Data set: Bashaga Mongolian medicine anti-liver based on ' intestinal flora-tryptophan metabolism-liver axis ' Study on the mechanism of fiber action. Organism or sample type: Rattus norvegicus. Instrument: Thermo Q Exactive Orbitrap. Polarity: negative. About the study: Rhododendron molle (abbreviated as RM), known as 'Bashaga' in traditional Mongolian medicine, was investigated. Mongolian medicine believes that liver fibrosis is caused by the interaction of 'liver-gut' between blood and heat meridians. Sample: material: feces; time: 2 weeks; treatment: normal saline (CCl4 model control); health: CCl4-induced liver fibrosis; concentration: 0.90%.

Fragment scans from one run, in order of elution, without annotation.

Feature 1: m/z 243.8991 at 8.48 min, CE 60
[61.987,100]

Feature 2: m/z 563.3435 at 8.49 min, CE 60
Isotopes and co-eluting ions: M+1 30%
[65.435,16];[71.365,17];[89.561,19];[92.342,100];[119.033,20]
[138.650,21];[140.496,19];[163.510,19];[241.350,21]

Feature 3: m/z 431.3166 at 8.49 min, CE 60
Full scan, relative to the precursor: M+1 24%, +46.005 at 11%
[50.048,78];[50.901,61];[61.987,100];[378.002,86];[416.098,93]

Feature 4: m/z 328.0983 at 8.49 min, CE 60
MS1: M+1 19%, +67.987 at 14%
[61.987,14];[89.924,11];[99.924,100];[115.011,9];[121.972,10]

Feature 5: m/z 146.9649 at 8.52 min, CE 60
[61.987,100];[87.924,4]

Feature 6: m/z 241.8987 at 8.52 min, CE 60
[61.987,27];[69.899,5];[74.875,5];[80.043,6];[99.924,6]
[103.919,100];[134.894,7];[211.011,5];[226.124,6]

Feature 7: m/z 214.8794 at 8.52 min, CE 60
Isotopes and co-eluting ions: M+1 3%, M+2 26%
[61.987,72];[79.021,8];[122.893,54];[125.872,11];[144.008,100]
[183.082,9];[193.230,11]

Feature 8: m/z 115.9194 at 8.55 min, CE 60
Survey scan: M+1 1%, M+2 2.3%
[99.924,100];[100.924,4];[115.919,10]

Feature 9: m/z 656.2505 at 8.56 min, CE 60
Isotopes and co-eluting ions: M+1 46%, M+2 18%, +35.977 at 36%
[56.914,73];[63.072,78];[70.979,86];[153.820,96];[194.179,96]
[509.769,100]

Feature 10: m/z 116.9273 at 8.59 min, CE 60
[99.924,100];[100.925,13];[116.927,13]

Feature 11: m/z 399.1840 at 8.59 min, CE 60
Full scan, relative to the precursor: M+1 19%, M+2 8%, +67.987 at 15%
[50.896,7];[52.906,7];[64.954,7];[88.897,9];[99.924,77]
[108.028,8];[115.919,18];[116.927,100];[142.956,8];[151.939,9]
[203.826,10];[335.801,9];[351.013,10]

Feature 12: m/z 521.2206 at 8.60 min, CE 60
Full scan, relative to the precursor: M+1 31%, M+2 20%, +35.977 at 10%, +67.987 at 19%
[55.910,66];[79.057,71];[85.119,72];[103.874,100];[109.944,85]
[441.435,88]

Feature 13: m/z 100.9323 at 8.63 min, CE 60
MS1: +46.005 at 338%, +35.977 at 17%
[99.924,100];[100.925,10];[100.932,7];[100.960,4]

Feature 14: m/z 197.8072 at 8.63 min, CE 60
[61.987,20];[160.841,33];[162.838,100];[165.040,3];[193.153,3]

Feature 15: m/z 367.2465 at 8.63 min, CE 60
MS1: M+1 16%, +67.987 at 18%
[55.912,22];[56.703,21];[92.343,100];[103.933,33];[109.316,29]
[331.944,29]

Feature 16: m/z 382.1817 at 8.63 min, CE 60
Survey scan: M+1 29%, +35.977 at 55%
[63.024,10];[99.924,100];[163.930,11];[308.172,13]

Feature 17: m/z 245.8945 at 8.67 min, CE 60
[61.987,100]

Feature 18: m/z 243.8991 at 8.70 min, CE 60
[61.987,100]

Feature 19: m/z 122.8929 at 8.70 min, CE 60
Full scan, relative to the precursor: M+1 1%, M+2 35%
[64.456,17];[68.309,20];[92.341,100]

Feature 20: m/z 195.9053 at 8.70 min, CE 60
[57.082,4];[61.987,6];[103.919,8];[160.841,100]

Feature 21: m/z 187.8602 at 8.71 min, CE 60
[61.987,100];[75.994,21];[95.038,22];[99.924,28];[160.210,22]

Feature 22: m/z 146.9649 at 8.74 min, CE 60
[61.987,100];[87.924,4]

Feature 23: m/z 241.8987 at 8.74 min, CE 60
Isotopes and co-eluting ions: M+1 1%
[61.987,23];[85.976,10];[99.925,11];[103.919,100];[179.838,10]

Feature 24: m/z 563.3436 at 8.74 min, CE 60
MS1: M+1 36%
[57.019,23];[92.340,100];[92.345,28];[110.733,25];[112.241,26]
[121.578,27];[128.527,27];[144.417,30];[164.582,24];[180.456,31]
[388.312,28];[558.256,30]

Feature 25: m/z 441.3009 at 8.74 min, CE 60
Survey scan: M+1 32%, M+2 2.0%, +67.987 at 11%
[56.885,61];[63.733,59];[78.957,82];[85.380,77];[92.463,100]
[95.507,81];[103.497,92];[109.321,66];[135.717,69];[189.858,74]
[266.677,70]

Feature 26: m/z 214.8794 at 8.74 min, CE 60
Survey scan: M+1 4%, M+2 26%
[61.987,42];[64.960,11];[71.009,10];[99.924,43];[122.892,17]
[144.007,100]

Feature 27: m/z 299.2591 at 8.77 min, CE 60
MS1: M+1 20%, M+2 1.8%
[90.749,16];[92.341,47];[92.723,16];[137.639,15];[148.232,14]
[256.227,16];[268.487,17];[270.449,15];[299.259,100]

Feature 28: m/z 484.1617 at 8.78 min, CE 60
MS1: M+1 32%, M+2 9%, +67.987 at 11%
[61.987,26];[76.075,4];[78.872,4];[99.924,98];[100.932,5]
[115.919,26];[116.927,100];[310.147,5];[381.334,4]

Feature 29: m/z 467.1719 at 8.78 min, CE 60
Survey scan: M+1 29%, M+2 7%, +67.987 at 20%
[61.987,49];[78.958,42];[99.924,100];[104.094,12];[129.902,12]
[174.835,11];[329.383,12];[374.807,11];[415.834,14]

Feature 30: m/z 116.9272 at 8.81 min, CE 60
[99.924,100];[100.924,13];[116.927,12]

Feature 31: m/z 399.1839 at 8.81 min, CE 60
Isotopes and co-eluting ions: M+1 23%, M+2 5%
[99.924,94];[100.924,6];[100.932,9];[115.919,20];[116.927,100]
[117.927,6]

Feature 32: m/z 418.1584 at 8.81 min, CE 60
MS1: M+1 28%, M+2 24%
[61.987,5];[99.924,100];[100.925,3];[115.920,4];[116.927,4]
[118.898,62]

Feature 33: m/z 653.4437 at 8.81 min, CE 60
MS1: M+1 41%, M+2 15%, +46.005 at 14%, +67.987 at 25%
[90.982,94];[121.020,92];[246.736,98];[604.734,100]

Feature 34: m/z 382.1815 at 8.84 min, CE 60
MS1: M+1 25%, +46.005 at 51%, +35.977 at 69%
[74.940,5];[99.041,6];[99.924,100];[163.140,7];[170.177,6]
[183.011,9];[226.168,6]

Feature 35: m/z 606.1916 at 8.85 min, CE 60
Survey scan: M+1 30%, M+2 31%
[52.960,4];[65.891,5];[125.872,83];[127.869,100];[153.928,5]
[157.862,32];[159.859,28];[162.838,11];[285.289,6]

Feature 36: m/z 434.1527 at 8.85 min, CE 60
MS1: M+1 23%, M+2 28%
[71.958,90];[74.891,74];[115.873,78];[151.096,82];[159.828,71]
[169.883,79];[210.801,85];[217.868,77];[276.885,79];[369.952,100]

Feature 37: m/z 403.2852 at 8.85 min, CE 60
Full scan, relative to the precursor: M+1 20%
[50.832,27];[92.341,100];[92.346,44];[161.475,32];[186.298,35]
[330.302,35]

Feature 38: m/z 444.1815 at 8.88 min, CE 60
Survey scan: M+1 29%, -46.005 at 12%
[87.944,51];[99.924,100];[113.115,50];[189.089,53];[387.284,54]

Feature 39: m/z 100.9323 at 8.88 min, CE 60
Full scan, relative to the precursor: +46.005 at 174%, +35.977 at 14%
[99.924,100];[100.925,8];[100.932,6];[100.960,2]

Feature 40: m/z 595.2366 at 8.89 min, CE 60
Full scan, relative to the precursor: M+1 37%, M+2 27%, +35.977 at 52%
[53.334,29];[75.269,31];[84.505,28];[92.340,100];[92.346,58]
[122.893,49];[155.750,37];[160.524,32];[313.010,34];[435.498,33]

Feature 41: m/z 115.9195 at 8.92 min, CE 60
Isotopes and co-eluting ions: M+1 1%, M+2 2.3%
[99.924,100];[100.925,5];[115.919,12]

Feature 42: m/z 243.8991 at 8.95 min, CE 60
[61.987,100]

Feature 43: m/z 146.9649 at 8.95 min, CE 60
[61.987,100]

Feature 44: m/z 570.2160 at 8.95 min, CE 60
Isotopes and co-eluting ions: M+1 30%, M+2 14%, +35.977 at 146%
[51.032,59];[78.958,100];[96.000,78];[127.869,79];[451.900,85]

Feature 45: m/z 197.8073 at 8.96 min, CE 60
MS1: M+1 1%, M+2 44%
[59.057,6];[61.987,34];[87.087,6];[160.841,38];[162.838,100]

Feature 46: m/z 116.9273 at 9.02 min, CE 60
[99.924,100];[100.925,13];[116.927,12]

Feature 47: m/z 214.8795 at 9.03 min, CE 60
[52.970,11];[61.987,55];[99.924,18];[116.927,13];[122.893,17]
[144.008,100];[202.007,12]

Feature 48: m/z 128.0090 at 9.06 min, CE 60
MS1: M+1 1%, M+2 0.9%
[50.666,73];[51.468,74];[80.431,89];[94.736,98];[98.531,100]

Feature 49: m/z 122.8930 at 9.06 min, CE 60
[61.860,73];[67.546,93];[84.247,79];[92.340,100];[92.344,91]
[99.445,82];[114.149,88]

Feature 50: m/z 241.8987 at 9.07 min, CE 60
[61.987,61];[77.080,56];[103.919,100];[107.015,57]

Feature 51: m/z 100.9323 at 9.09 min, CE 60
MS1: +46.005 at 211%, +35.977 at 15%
[99.924,100];[100.925,9];[100.932,5];[100.960,2]
